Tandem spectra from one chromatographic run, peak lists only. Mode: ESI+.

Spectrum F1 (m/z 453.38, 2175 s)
++++ (> 50 %):
435.3333
++ (5–20 %):
209.1651, 226.1916, 336.2284

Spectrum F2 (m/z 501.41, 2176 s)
++++ (> 50 %):
483.3182
+++ (20–50 %):
337.2127, 382.2340
++ (5–20 %):
210.1493, 272.1971, 353.2075, 354.2389, 447.2971, 457.3391, 465.3076, 473.3333, 484.2501
+ (≤ 5 %):
227.1760, 412.3180, 413.1356, 454.3168, 484.3037

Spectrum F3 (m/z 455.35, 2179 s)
++++ (> 50 %):
436.3359
+++ (20–50 %):
209.1648, 210.1681, 337.2313, 455.3493
++ (5–20 %):
210.1488, 211.1520, 226.1913, 227.1947, 336.2280, 418.3256, 437.3389
+ (≤ 5 %):
327.2837

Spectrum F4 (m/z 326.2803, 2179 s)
++++ (> 50 %):
209.1649, 210.1489, 308.2697
+++ (20–50 %):
227.1755
++ (5–20 %):
100.1120, 182.1540, 199.2169
+ (≤ 5 %):
182.1904, 309.2537

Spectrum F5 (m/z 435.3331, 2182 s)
++++ (> 50 %):
336.2305
+++ (20–50 %):
209.1665, 210.1505, 226.1930, 337.2339, 417.3257, 435.3364
++ (5–20 %):
182.1554, 227.1965, 228.1610, 309.2560, 335.2470, 418.3288
+ (≤ 5 %):
210.1697

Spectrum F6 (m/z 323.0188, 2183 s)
++++ (> 50 %):
251.0339, 295.0237, 304.0240, 323.0186
+++ (20–50 %):
305.0274
++ (5–20 %):
223.0390

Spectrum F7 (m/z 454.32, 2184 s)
++++ (> 50 %):
435.3331
+++ (20–50 %):
209.1650, 336.2282, 436.3366
++ (5–20 %):
210.1490, 226.1915, 417.3226

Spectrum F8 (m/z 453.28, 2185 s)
++++ (> 50 %):
435.3334
++ (5–20 %):
209.1651, 226.1917, 336.2285
+ (≤ 5 %):
210.1492

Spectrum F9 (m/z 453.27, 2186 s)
++++ (> 50 %):
435.3354
++ (5–20 %):
209.1661, 226.1927, 336.2300
+ (≤ 5 %):
210.1501, 417.3250

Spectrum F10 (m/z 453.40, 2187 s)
++++ (> 50 %):
435.3333
++ (5–20 %):
209.1651, 226.1916, 336.2284

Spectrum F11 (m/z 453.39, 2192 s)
++++ (> 50 %):
435.3333
++ (5–20 %):
209.1651, 226.1916, 336.2284

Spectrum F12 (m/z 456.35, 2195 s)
++++ (> 50 %):
437.3391
+++ (20–50 %):
210.1683
++ (5–20 %):
209.1650, 211.1715, 226.1914, 227.1949, 337.2318, 338.2344, 419.3291, 438.3422, 456.3523
+ (≤ 5 %):
211.1522, 435.3333

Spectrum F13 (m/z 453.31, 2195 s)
++++ (> 50 %):
435.3331
++ (5–20 %):
209.1650, 226.1915, 336.2283
+ (≤ 5 %):
210.1490

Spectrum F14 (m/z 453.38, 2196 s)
++++ (> 50 %):
435.3329
++ (5–20 %):
209.1649, 226.1914, 336.2281

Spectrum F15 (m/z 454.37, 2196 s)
++++ (> 50 %):
435.3337
+++ (20–50 %):
209.1653, 336.2286, 436.3371
++ (5–20 %):
210.1492, 226.1917, 417.3235

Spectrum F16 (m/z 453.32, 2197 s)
++++ (> 50 %):
435.3356
++ (5–20 %):
209.1662, 226.1928, 336.2301
+ (≤ 5 %):
210.1502

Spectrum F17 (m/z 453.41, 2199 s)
++++ (> 50 %):
435.3335
++ (5–20 %):
209.1652, 226.1918, 336.2286

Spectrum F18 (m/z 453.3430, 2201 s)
++++ (> 50 %):
435.3361, 453.3465
+++ (20–50 %):
209.1664, 336.2304, 436.3393
++ (5–20 %):
210.1503, 226.1929, 417.3257
+ (≤ 5 %):
337.2339

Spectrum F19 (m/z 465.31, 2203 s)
++++ (> 50 %):
382.2339, 447.2968
+++ (20–50 %):
447.3331
++ (5–20 %):
210.1492, 336.2280, 337.2121, 338.2439, 352.2231, 354.2390, 368.2181, 370.2340, 448.2807
+ (≤ 5 %):
221.1288, 429.2857

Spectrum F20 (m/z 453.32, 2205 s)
++++ (> 50 %):
435.3356
++ (5–20 %):
209.1662, 226.1928, 336.2301
+ (≤ 5 %):
210.1502, 417.3252

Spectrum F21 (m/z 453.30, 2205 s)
++++ (> 50 %):
435.3354
++ (5–20 %):
209.1661, 226.1927, 336.2300
+ (≤ 5 %):
210.1501

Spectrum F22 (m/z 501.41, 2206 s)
++++ (> 50 %):
483.3203
+++ (20–50 %):
382.2357
++ (5–20 %):
210.1499, 272.1982, 337.2138, 354.2401, 439.3302, 447.2981, 454.3192, 457.3406, 465.3098, 473.3383, 484.2535, 484.3028
+ (≤ 5 %):
209.1662, 353.2086, 396.2533, 412.3185, 413.1367

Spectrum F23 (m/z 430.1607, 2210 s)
++++ (> 50 %):
385.1031, 385.2431
++ (5–20 %):
120.0236, 279.0289, 342.0189, 368.0764, 384.7648, 385.2061, 402.0623
+ (≤ 5 %):
319.9250, 320.9196, 412.0525, 413.0744

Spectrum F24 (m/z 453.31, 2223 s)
++++ (> 50 %):
435.3352
++ (5–20 %):
209.1660, 210.1500, 226.1926, 336.2298
+ (≤ 5 %):
417.3249, 436.3390

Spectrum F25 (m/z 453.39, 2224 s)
++++ (> 50 %):
435.3332
++ (5–20 %):
209.1650, 226.1916, 336.2283

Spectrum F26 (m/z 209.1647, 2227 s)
++++ (> 50 %):
100.1120, 127.0867, 139.0866
++ (5–20 %):
83.0855, 96.0808, 110.0601, 192.1385

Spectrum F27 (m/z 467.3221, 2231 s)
++++ (> 50 %):
449.3121
++ (5–20 %):
336.2281, 337.2122, 354.2388
+ (≤ 5 %):
431.3019

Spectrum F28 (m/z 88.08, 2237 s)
++++ (> 50 %):
70.0651
+++ (20–50 %):
71.0491

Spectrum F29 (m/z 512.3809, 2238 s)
++++ (> 50 %):
495.0821
+++ (20–50 %):
354.2396, 415.2194, 423.0046
++ (5–20 %):
256.1192, 329.7451, 347.0049, 408.0054, 449.3129, 466.3171, 467.3228, 477.0691, 494.2988, 494.3678, 495.3549
+ (≤ 5 %):
171.1287, 183.9875, 204.1465, 219.8813, 275.7309, 276.1926, 292.0964, 315.2224, 371.9483, 437.3053, 459.7899

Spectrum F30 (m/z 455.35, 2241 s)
++++ (> 50 %):
436.3365, 455.3499
+++ (20–50 %):
209.1651, 210.1684, 337.2318
++ (5–20 %):
210.1491, 211.1523, 226.1916, 227.1950, 327.2841, 336.2285, 418.3262, 437.3396

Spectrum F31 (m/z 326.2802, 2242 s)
++++ (> 50 %):
209.1649, 210.1490, 308.2697
+++ (20–50 %):
227.1755
++ (5–20 %):
100.1120, 182.1540, 199.2169
+ (≤ 5 %):
309.2535

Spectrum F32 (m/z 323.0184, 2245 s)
++++ (> 50 %):
251.0339, 295.0237, 304.0241, 323.0186
+++ (20–50 %):
305.0275
++ (5–20 %):
223.0390

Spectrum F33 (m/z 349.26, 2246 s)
++++ (> 50 %):
340.2594
+++ (20–50 %):
276.7278, 340.7610
++ (5–20 %):
210.1490, 277.2295, 321.0508, 322.0348, 343.3065
+ (≤ 5 %):
227.1756, 331.2543

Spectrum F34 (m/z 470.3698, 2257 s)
++++ (> 50 %):
452.3317
+++ (20–50 %):
453.3435
++ (5–20 %):
209.1648, 343.3069, 355.2421, 434.3211, 435.3335
+ (≤ 5 %):
244.2021, 337.2120, 354.2392, 452.0766

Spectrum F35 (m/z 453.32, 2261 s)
++++ (> 50 %):
435.3339
++ (5–20 %):
209.1653, 226.1919, 336.2288
+ (≤ 5 %):
210.1494

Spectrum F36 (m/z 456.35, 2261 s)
++++ (> 50 %):
437.3391
++ (5–20 %):
209.1650, 210.1683, 211.1716, 227.1949, 337.2317, 338.2345, 419.3291, 438.3421
+ (≤ 5 %):
211.1522, 226.1914, 435.3334

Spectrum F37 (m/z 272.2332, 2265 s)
++++ (> 50 %):
255.1702
+++ (20–50 %):
120.0236, 256.1537, 256.1741
++ (5–20 %):
85.9525, 137.1442, 157.9559, 161.8820, 177.9168, 187.0764, 192.9919, 195.1721, 229.0966, 229.1769, 241.1544, 255.1337

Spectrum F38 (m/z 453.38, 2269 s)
++++ (> 50 %):
435.3352
++ (5–20 %):
209.1660, 226.1926, 336.2299
+ (≤ 5 %):
210.1500

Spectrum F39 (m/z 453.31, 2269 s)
++++ (> 50 %):
435.3353
++ (5–20 %):
209.1660, 226.1927, 336.2299
+ (≤ 5 %):
210.1501

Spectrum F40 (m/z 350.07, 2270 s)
++++ (> 50 %):
322.0347, 340.2594
+++ (20–50 %):
340.7611
++ (5–20 %):
276.7279, 304.0241, 321.0508

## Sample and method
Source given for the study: environmental samples
Mass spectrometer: LTQ Orbitrap Velos Pro
Microcosm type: biotic
Setting: Laurel stream
Health: hydraulic fracturing impacted
Material: stream water
Time: day 7
Treatment: DBNPA biocide
Data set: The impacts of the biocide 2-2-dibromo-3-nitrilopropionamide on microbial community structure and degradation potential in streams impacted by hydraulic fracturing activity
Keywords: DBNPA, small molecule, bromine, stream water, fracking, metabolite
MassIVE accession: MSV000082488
